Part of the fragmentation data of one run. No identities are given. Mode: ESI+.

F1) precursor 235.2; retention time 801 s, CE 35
- 86.1 100

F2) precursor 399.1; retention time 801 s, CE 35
- 185.1 3
- 237.1 6
- 381.1 100

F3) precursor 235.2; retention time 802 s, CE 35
- 86.1 100

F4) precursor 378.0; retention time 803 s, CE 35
- 310.0 100

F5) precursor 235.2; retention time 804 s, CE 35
- 86.1 100

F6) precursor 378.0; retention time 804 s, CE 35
- 310.0 100

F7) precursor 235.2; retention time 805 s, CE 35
- 86.1 100

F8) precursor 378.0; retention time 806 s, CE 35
- 310.0 100

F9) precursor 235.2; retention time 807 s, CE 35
- 86.1 100

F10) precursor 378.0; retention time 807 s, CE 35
- 310.0 100

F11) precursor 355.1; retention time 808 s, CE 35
- 185.1 100
- 193.0 5

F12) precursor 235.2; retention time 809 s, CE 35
- 86.1 100

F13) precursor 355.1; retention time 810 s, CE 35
- 185.1 100
- 193.1 6

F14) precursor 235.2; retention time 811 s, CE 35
- 86.1 100

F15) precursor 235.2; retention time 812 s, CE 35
- 86.1 100

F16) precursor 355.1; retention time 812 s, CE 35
- 185.1 100
- 193.1 5

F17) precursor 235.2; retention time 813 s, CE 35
- 86.1 100

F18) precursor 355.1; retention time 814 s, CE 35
- 185.0 100
- 193.1 5

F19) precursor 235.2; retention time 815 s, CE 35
- 86.1 100

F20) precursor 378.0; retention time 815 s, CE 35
- 310.0 100

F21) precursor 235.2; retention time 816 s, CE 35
- 86.2 100

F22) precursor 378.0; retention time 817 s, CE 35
- 310.0 100

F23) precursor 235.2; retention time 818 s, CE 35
- 86.1 100

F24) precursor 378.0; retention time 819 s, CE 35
- 310.0 100

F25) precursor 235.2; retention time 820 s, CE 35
- 86.1 100

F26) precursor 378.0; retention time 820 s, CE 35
- 310.0 100

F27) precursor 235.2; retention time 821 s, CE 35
- 86.2 100

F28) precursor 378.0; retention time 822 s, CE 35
- 310.0 100

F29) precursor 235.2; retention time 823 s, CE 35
- 86.1 100

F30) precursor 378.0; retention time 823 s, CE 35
- 310.0 100

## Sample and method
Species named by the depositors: Hevea brasiliensis
MS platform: LTQ-FT (Thermo Fisher Scientific)
Sample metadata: organism: Hevea brasiliensis; tissue: leaf; isolate: KDRI2022_MSR1_SSP002
Project: Hevea brasiliensis leaf metabolite analysis
